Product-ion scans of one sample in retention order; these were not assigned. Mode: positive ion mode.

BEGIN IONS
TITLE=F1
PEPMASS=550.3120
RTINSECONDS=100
119.0856 22
133.0652 6
184.0743 12
237.1629 13
279.1230 5
309.1306 8
413.1912 6
435.1698 5
533.2870 60
550.3040 100
END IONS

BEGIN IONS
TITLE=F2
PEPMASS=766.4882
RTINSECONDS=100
184.0668 8
459.2466 27
460.2520 7
518.3191 100
519.3090 22
519.3300 31
528.3229 13
544.3361 15
583.3729 10
706.3039 7
END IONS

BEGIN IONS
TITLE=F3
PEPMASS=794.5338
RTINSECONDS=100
104.1092 3
326.3459 3
437.2059 13
459.2470 13
485.2682 3
518.3193 40
540.3060 8
544.3353 3
553.1982 3
794.5243 100
END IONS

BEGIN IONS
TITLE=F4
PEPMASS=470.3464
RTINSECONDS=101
133.0869 39
177.1106 25
283.1732 33
284.1801 86
285.1802 100
362.2228 25
370.7350 26
416.3611 23
434.3725 22
453.3712 88
END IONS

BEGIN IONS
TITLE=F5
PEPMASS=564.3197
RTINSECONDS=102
88.1132 33
133.0651 2
279.1234 3
339.2505 8
340.2546 9
413.1963 6
435.1676 4
477.2179 4
547.2659 10
564.3177 100
END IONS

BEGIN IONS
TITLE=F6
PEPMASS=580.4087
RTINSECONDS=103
104.1091 2
184.0726 12
497.0905 4
504.3450 6
522.3555 100
531.2758 2
539.1353 6
580.4076 26
END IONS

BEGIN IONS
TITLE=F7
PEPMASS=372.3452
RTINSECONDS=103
133.0643 18
159.1179 6
205.1214 25
283.2629 91
337.3048 10
355.1089 27
355.1931 15
355.2551 7
355.3239 16
372.3471 100
END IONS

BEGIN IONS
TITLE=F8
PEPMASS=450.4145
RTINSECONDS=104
59.0614 4
88.1134 75
100.1122 3
147.1207 4
321.0197 3
415.3289 3
433.1526 44
433.2087 6
433.2804 3
450.4109 100
END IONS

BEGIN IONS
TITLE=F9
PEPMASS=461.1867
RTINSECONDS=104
59.0635 11
281.1770 77
341.2037 20
341.2354 12
377.0938 14
401.1498 24
405.1128 11
416.2208 12
433.1511 46
461.1859 100
END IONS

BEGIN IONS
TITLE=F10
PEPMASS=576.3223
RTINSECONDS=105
100.1130 11
165.0325 4
183.0409 11
229.0015 27
379.1043 12
435.1679 77
477.2141 86
520.3338 10
559.2946 6
576.3165 100
END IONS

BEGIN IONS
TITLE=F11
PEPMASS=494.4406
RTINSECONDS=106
86.1003 13
88.1134 52
228.9991 11
435.1656 18
435.2757 22
438.1669 11
459.3397 15
477.2095 21
477.3019 16
494.4406 100
END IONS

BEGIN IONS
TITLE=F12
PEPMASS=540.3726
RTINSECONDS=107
184.0722 8
327.2006 5
457.1593 5
469.3979 5
480.3276 5
482.3628 7
499.1980 35
505.4270 25
523.4324 15
540.3669 100
END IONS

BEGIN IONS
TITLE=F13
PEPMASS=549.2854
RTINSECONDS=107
59.0630 13
184.0720 2
185.0740 1
229.0014 1
435.1667 2
437.1915 7
490.2368 1
493.2232 1
532.1943 1
549.2841 100
END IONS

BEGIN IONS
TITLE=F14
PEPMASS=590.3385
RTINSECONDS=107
100.1127 6
183.0418 8
184.0727 5
229.0024 20
379.1077 7
435.1682 100
491.2311 38
510.4330 6
532.3271 4
590.3321 100
END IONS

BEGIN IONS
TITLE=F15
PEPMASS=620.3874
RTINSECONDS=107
184.0732 21
321.2017 2
445.1967 2
457.2034 2
465.1791 5
504.2778 4
560.3042 4
560.3725 2
618.4556 2
620.3902 100
END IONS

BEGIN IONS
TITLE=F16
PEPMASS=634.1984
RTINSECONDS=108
88.1108 8
184.0723 100
316.2756 16
414.2541 15
524.2245 44
533.3508 8
537.4294 12
554.4565 44
616.4440 12
617.1761 34
END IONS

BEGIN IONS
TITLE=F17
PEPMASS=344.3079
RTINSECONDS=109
58.0684 3
98.9855 5
174.9904 3
251.0023 4
268.3017 12
302.2334 2
309.2774 3
327.0058 8
327.0770 30
344.3076 100
END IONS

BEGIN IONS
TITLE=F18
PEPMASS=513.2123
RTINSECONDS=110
250.9846 4
393.1823 2
457.1513 100
513.2138 40
END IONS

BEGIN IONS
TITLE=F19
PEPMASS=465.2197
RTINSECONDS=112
213.0519 9
220.1237 30
223.1463 10
235.1472 100
237.1627 27
259.0128 14
281.1099 9
313.1339 10
331.1450 58
448.3490 15
END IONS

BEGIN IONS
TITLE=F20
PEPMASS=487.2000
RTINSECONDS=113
88.1156 1
157.0607 1
219.0535 13
275.1420 1
353.1255 5
428.2821 1
434.3696 2
470.2426 1
470.3842 1
487.1997 100
END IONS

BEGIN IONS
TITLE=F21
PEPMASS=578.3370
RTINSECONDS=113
88.1128 26
229.0055 1
298.2718 3
393.0860 1
435.1657 7
449.1427 1
457.2007 1
491.2326 1
561.2784 1
578.3351 100
END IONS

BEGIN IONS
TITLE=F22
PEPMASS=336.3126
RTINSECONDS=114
81.0714 3
89.0607 28
95.0869 4
133.0858 11
151.0967 98
169.1579 17
253.1559 4
301.2828 7
319.2294 4
319.2852 100
END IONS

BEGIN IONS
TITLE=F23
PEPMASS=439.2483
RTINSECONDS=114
135.0803 4
207.1009 3
263.1276 4
319.1945 100
320.1972 2
379.2147 17
422.3580 2
439.2459 40
END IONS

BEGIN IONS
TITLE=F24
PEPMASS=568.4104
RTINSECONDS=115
104.1064 2
184.0729 11
492.3438 7
510.3544 100
568.4073 15
END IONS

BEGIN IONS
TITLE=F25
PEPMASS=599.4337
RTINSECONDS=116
59.0623 5
163.1131 5
219.1754 15
319.1947 100
470.2275 11
510.3589 5
511.3553 12
512.3602 27
526.2899 13
599.4402 79
END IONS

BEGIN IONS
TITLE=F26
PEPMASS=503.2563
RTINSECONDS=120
83.0512 4
133.0647 4
171.1174 6
175.0156 5
227.0466 5
257.0595 5
283.1128 5
313.1206 38
447.1899 53
503.2530 100
END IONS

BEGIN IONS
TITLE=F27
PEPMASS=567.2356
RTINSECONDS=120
59.0627 9
447.2797 6
465.1833 4
466.1827 4
507.2801 4
507.3111 3
507.3312 3
526.2375 33
532.4457 7
567.2399 100
END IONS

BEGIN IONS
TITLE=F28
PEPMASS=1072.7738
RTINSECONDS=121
104.1069 2
473.2642 3
532.3350 100
533.3412 2
542.3459 2
569.2063 2
569.2546 4
570.2432 7
630.3956 3
1072.7722 68
END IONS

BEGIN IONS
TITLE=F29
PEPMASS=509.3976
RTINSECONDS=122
88.1137 23
104.1082 31
184.0736 14
223.0513 46
379.0996 23
380.1024 22
397.0594 35
436.1644 40
453.1219 100
492.2239 49
END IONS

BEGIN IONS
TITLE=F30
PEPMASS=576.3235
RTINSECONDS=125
88.1136 49
119.0859 19
133.0648 4
235.1472 1
263.1275 8
307.1178 3
397.2010 8
411.1799 4
531.2736 45
576.3228 100
END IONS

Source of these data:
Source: Homo sapiens
Study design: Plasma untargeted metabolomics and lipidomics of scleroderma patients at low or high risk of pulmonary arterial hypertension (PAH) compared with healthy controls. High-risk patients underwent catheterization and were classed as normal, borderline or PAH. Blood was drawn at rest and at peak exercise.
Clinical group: scleroderma with PAH
Method: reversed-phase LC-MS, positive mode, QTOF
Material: plasma
Treatment: rest
Project: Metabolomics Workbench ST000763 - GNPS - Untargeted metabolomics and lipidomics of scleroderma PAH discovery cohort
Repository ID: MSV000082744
